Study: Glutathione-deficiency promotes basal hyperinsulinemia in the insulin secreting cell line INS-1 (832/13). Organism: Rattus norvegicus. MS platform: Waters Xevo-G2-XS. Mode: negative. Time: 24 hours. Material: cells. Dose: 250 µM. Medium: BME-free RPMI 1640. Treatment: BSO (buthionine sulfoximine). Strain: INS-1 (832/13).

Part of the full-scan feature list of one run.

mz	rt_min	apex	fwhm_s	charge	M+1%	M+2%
94.979	3.96	5.9e3	18	-	-	-
325.184	3.96	5.0e3	16	-	-	-
236.079	3.97	1.2e4	4	-	-	-
192.052	3.97	5.8e3	5	-	-	-
258.922	3.98	5.0e3	3	-	-	-
121.029	3.98	5.0e3	3	-	-	-
103.055	3.98	1.5e4	4	1	11	-
164.305	3.99	6.7e4	5	-	-	-
173.101	3.99	3.6e4	4	-	-	-
571.288	3.99	2.5e4	2	1	26	-
351.130	3.99	1.8e4	3	-	-	-
172.098	3.99	1.5e4	4	-	-	-
164.920	3.99	1.4e4	2	-	-	-
283.029	3.99	1.2e4	10	1	16	-
246.074	3.99	9.5e3	5	1	14	-
352.126	3.99	5.3e3	3	1	22	-
256.060	3.99	2.3e4	5	1	9	39
217.031	3.99	7.5e3	2	-	-	-
656.398	4.00	1.1e4	3	1	36	9
237.090	4.00	6.0e3	10	-	-	-
390.141	4.00	8.3e3	4	-	-	-
569.272	4.00	6.8e3	3	1	31	-
360.176	4.00	5.3e3	6	-	-	-
540.178	4.00	5.1e3	9	-	-	-
400.101	4.00	4.7e3	14	1	29	-
464.300	4.01	3.7e4	3	1	25	5
371.104	4.01	1.7e4	10	1	21	45
469.142	4.01	7.9e3	10	1	32	38
442.141	4.01	6.6e3	10	-	-	-
261.041	4.01	1.1e4	6	-	-	-
116.049	4.02	4.2e4	4	1	8	-
142.066	4.02	2.1e4	4	1	12	-
429.153	4.02	6.3e3	4	-	-	-
342.166	4.02	2.4e4	5	-	-	-
203.342	4.02	2.0e4	3	-	-	-
159.092	4.02	9.7e3	4	1	12	-
398.106	4.03	1.3e4	14	-	-	-
298.141	4.03	9.4e3	4	-	-	-
295.104	4.03	5.3e3	5	-	-	-
367.106	4.04	5.1e4	8	1	14	4
366.109	4.04	1.2e4	8	-	-	-
255.235	4.04	8.0e3	3	-	-	-
317.148	4.07	1.0e4	5	1	22	-
356.159	4.07	4.8e3	4	-	-	-
305.145	4.08	7.5e3	4	-	-	-
304.141	4.08	5.0e3	5	-	-	-
258.922	4.08	1.1e4	5	-	-	-
130.350	4.09	6.9e4	4	-	-	-
136.107	4.09	5.1e4	4	-	-	-
283.163	4.09	4.9e4	4	1	11	-
215.033	4.09	4.4e4	11	1	6	28
476.260	4.09	3.6e4	4	1	21	4
130.843	4.09	2.6e4	3	-	-	-
349.127	4.09	2.4e4	4	1	14	35
135.103	4.09	1.3e4	5	-	-	-
414.247	4.09	8.3e3	3	1	34	19
343.173	4.09	7.5e3	8	1	30	17
160.841	4.09	1.2e4	8	-	-	-
282.085	4.09	1.2e4	4	-	-	-
162.838	4.09	1.2e4	8	-	-	-
179.055	4.09	9.3e3	11	-	-	-
251.071	4.10	4.4e4	4	-	-	-
272.099	4.10	5.8e3	7	-	-	-
210.154	4.12	7.7e3	3	-	-	-
311.182	4.12	9.8e3	5	-	-	-
310.181	4.13	6.0e3	5	-	-	-
357.062	4.14	6.6e3	3	-	-	-
413.204	4.16	2.1e4	4	-	-	-
369.177	4.16	5.5e3	4	1	22	-
217.028	4.18	4.8e3	2	-	-	-
216.115	4.19	6.5e3	4	-	-	-
225.144	4.20	7.4e3	4	-	-	-
128.034	4.20	1.8e4	3	1	7	-
226.150	4.20	1.6e4	3	-	-	-
195.134	4.20	1.2e4	3	-	-	-
295.106	4.20	9.6e3	4	1	16	36
289.131	4.21	2.3e4	1	1	13	-
196.060	4.21	5.3e3	2	-	-	-
165.032	4.21	3.7e4	3	1	5	-
189.067	4.22	6.2e3	4	-	-	-
188.083	4.22	5.1e3	3	-	-	-
317.147	4.23	6.9e3	2	-	-	-
333.122	4.23	5.3e4	2	1	14	8
198.074	4.23	1.6e4	2	1	9	-
130.843	4.24	1.8e4	3	-	-	-
272.099	4.24	5.7e3	3	1	30	-
130.350	4.24	5.5e4	4	-	-	-
204.019	4.24	1.2e4	4	-	-	-
414.244	4.24	9.2e3	3	1	31	17
136.107	4.25	2.2e4	5	-	-	-
343.173	4.25	7.9e3	4	1	19	-
206.016	4.25	5.2e3	4	-	-	-
806.290	4.25	6.5e4	2	1	28	33
305.157	4.25	3.6e4	3	1	9	6
975.343	4.25	1.8e4	2	1	38	42
621.265	4.25	1.1e4	2	1	31	18
304.154	4.25	8.5e3	4	-	-	-
643.257	4.25	7.2e3	2	1	24	-
135.103	4.25	7.1e3	4	-	-	-
1144.393	4.25	6.0e3	1	1	44	53
550.190	4.25	6.0e3	3	1	28	-
1059.301	4.25	5.6e3	2	-	-	-
719.241	4.25	5.2e3	3	1	33	-
536.173	4.25	5.0e3	3	-	-	-
790.312	4.25	4.8e3	2	1	37	-
468.188	4.26	5.5e4	3	1	17	13
721.199	4.26	4.0e4	2	1	25	29
904.270	4.26	2.1e4	2	1	36	41
890.254	4.26	1.4e4	2	1	31	40
636.110	4.26	1.1e4	3	1	26	31
1073.321	4.26	8.0e3	2	1	46	55
272.096	4.26	5.7e3	3	-	-	-
805.162	4.26	4.7e3	3	-	-	-
735.217	4.26	6.6e4	2	1	25	28
819.181	4.26	1.4e4	2	1	30	40
383.098	4.26	1.0e4	3	-	-	-
988.230	4.26	6.7e3	2	1	39	-
664.142	4.27	5.6e4	2	1	21	29
650.128	4.27	3.8e4	3	1	21	28
833.194	4.27	1.7e4	2	1	31	43
467.060	4.27	1.6e4	3	1	22	25
917.157	4.27	7.3e3	2	1	32	48
1002.249	4.27	7.1e3	2	1	37	58
931.172	4.27	6.9e3	2	-	-	-
734.093	4.27	5.4e3	3	-	-	-
860.103	4.27	5.4e3	3	1	43	69
481.076	4.27	6.6e4	3	1	14	20
579.053	4.27	4.4e4	3	1	17	29
230.062	4.27	4.2e4	5	1	8	-
397.114	4.27	2.2e4	3	1	15	16
677.030	4.27	1.9e4	3	1	16	32
762.120	4.27	1.8e4	2	1	23	33
748.104	4.27	1.4e4	3	1	27	43
565.038	4.27	1.4e4	3	1	25	30
775.008	4.27	1.1e4	3	1	26	50
846.083	4.27	8.5e3	2	1	31	51
663.014	4.27	7.8e3	3	1	20	31
860.095	4.27	7.3e3	3	1	31	50
760.993	4.27	6.7e3	2	-	-	-
734.085	4.27	5.7e3	3	-	-	-
832.065	4.27	5.0e3	3	-	-	-
410.002	4.28	6.9e4	4	1	11	19
593.070	4.28	6.0e4	3	1	16	28
691.047	4.28	1.7e4	3	1	23	41
395.986	4.28	1.6e4	3	-	-	-
493.964	4.28	1.4e4	4	-	-	-
789.024	4.28	8.7e3	3	1	31	52
228.339	4.28	8.1e3	3	-	-	-
1010.900	4.28	5.4e3	3	-	-	-
234.083	4.28	5.1e3	6	-	-	-
237.052	4.29	9.0e3	3	-	-	-
743.870	4.29	6.0e3	4	-	-	-
312.026	4.29	1.6e4	4	1	11	16
939.826	4.29	9.6e3	4	-	-	-
941.826	4.29	7.3e3	3	-	-	-
757.885	4.29	6.9e3	4	1	22	61
841.849	4.29	6.7e3	4	-	-	-
507.979	4.30	5.2e4	4	1	12	29
326.041	4.30	4.1e4	5	1	11	14
387.153	4.30	1.1e4	3	1	18	-
237.056	4.30	8.6e3	5	-	-	-
591.940	4.30	7.4e3	4	-	-	-
855.862	4.30	5.8e3	5	1	24	67
955.840	4.30	5.5e3	5	-	-	-
925.810	4.30	5.5e3	4	-	-	-
605.956	4.30	2.4e4	4	1	15	32
703.934	4.30	1.9e4	5	1	18	44
689.917	4.30	7.2e3	5	-	-	-
801.911	4.31	7.6e3	5	1	25	55
1037.803	4.31	5.6e3	4	-	-	-
619.971	4.31	3.5e4	6	1	17	36
953.841	4.31	7.7e3	4	-	-	-
1051.821	4.32	5.6e3	5	1	26	78
658.780	4.33	7.8e3	9	-	-	-
840.720	4.33	6.8e3	5	-	-	-
758.756	4.33	6.3e3	9	-	-	-
938.694	4.33	4.9e3	5	-	-	-
717.949	4.33	2.6e4	5	1	17	46
316.080	4.33	2.5e4	5	-	-	-
856.734	4.33	1.3e4	8	1	16	45
756.757	4.33	1.0e4	9	-	-	-
815.927	4.33	9.8e3	6	-	-	-
817.927	4.33	5.9e3	6	1	22	-
672.795	4.34	2.5e4	8	1	12	53
336.969	4.34	1.1e4	7	-	-	-
574.817	4.34	6.3e3	9	-	-	-
302.063	4.34	5.6e3	4	-	-	-
956.707	4.34	4.9e3	8	-	-	-
328.900	4.34	1.0e4	8	-	-	-
869.753	4.34	8.7e3	7	-	-	-
408.874	4.34	5.9e3	6	-	-	-
770.773	4.35	3.0e4	7	-	-	-
854.735	4.35	1.9e4	8	-	-	-
128.958	4.35	1.3e4	8	-	-	-
226.936	4.35	1.1e4	8	-	-	-
1050.694	4.35	1.0e4	7	-	-	-
434.943	4.35	7.6e3	4	-	-	-
702.809	4.35	7.2e3	6	-	-	-
1148.674	4.35	7.1e3	6	-	-	-
310.897	4.35	6.2e3	9	-	-	-
